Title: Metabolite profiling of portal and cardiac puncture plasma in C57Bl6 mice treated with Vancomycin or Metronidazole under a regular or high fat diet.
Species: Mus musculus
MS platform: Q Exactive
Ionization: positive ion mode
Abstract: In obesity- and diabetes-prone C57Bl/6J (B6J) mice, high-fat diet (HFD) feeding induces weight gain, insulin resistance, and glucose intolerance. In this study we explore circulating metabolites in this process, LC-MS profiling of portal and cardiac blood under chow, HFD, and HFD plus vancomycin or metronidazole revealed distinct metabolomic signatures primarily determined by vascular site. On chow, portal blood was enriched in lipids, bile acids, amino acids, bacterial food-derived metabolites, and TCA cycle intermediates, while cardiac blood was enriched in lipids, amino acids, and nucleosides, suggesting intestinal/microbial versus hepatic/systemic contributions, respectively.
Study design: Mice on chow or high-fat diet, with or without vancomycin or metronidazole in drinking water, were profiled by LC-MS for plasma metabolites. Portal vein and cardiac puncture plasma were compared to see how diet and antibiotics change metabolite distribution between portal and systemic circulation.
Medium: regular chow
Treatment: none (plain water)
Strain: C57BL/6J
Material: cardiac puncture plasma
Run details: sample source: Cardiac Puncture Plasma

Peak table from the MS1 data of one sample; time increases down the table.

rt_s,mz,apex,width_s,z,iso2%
269,280.091,3.2e5,5,1,-
271,550.625,2.7e5,3,-,-
271,376.121,1.9e5,8,1,-
272,130.049,8.0e5,6,-,-
273,514.374,2.0e5,8,-,-
273,543.395,1.7e5,8,2,-
274,140.106,4.4e5,43,-,-
274,233.040,2.4e5,8,-,-
274,485.353,1.9e5,9,1,-
275,130.049,1.4e6,6,1,-
275,180.064,6.5e5,6,1,-
276,176.054,1.7e6,7,1,-
276,190.070,1.5e6,9,1,-
276,102.127,4.8e5,11,-,-
276,134.044,7.1e5,6,1,-
276,158.044,6.3e5,7,1,-
276,140.106,5.4e5,5,-,-
276,172.059,3.9e5,9,-,-
276,220.018,9.3e5,8,1,34
276,162.075,5.3e5,9,-,-
276,144.981,3.8e5,25,-,-
276,146.979,2.3e5,24,-,-
277,148.060,1.7e5,9,-,-
278,137.045,4.2e5,8,-,-
278,85.028,5.6e5,10,-,-
278,214.084,2.1e5,2,-,-
278,275.068,2.0e5,6,-,-
279,332.328,9.3e5,8,1,4
279,83.060,7.5e5,12,1,-
279,122.096,2.3e5,9,1,-
279,304.297,1.6e6,8,1,3
279,118.049,2.4e5,5,-,-
279,228.267,2.2e5,8,-,-
279,203.051,2.0e5,9,-,-
279,228.106,2.0e5,9,-,-
279,262.178,5.9e5,13,1,-
279,262.072,2.5e5,10,1,-
279,260.163,1.7e5,2,1,-
279,368.422,1.7e5,8,1,-
279,130.049,1.2e6,3,-,-
279,180.086,8.1e5,11,-,-
279,145.049,6.0e5,11,1,-
279,102.127,5.5e5,3,-,-
279,285.088,4.5e5,6,1,-
279,186.221,4.4e5,7,1,-
279,276.072,3.4e5,7,-,-
279,261.088,3.0e5,21,-,-
279,210.096,2.6e5,10,-,-
280,81.017,2.0e6,1,-,-
280,126.021,1.6e6,1,-,-
280,261.129,3.0e5,7,1,-
280,131.162,2.6e5,12,-,-
281,74.096,2.6e6,18,-,-
281,127.038,5.0e5,12,-,-
281,282.277,4.0e5,2,1,-
281,385.270,2.5e5,3,-,-
281,514.280,1.9e5,2,-,-
281,150.054,1.8e5,11,-,-
281,168.031,2.1e6,2,1,4
281,154.016,9.0e5,2,-,-
281,85.028,7.3e5,4,-,-
281,198.042,3.9e5,2,-,-
281,337.271,2.4e5,2,-,-
281,533.322,2.2e5,2,-,-
281,214.037,2.1e5,2,-,-
281,175.998,1.7e5,1,-,-
281,97.028,3.1e5,9,-,-
281,301.072,2.0e5,12,-,-
281,339.286,2.0e5,2,1,-
282,302.068,7.0e5,12,-,-
282,226.036,6.0e5,2,-,-
282,480.274,3.7e5,2,-,-
282,180.031,2.6e5,2,-,-
282,531.306,2.1e5,2,-,-
282,175.059,1.8e5,2,-,-
282,163.059,4.5e5,12,-,-
282,344.225,3.1e5,3,-,-
282,240.151,3.9e5,4,-,-
283,83.015,5.3e5,3,-,-
283,159.038,6.5e5,2,-,-
283,259.073,8.3e5,4,-,-
283,157.040,7.8e5,2,-,-
283,240.179,3.0e5,2,-,-
283,157.027,1.3e6,2,-,-
284,226.127,4.0e5,4,-,-
284,157.041,1.7e6,2,-,-
284,408.277,3.9e5,2,-,-
284,256.173,1.3e6,8,-,-
285,284.204,4.9e5,4,-,-
285,639.935,6.9e5,5,-,-
286,218.047,1.2e6,7,-,-
286,159.981,7.3e5,3,-,-
286,130.060,3.5e5,1,-,-
286,391.098,8.4e5,4,-,-
286,171.148,2.9e5,2,-,-
286,533.268,4.7e5,3,-,-
286,161.026,9.0e5,5,-,-
287,159.984,9.3e5,3,-,-
287,160.042,3.8e5,11,-,-
288,157.027,2.0e6,5,-,-
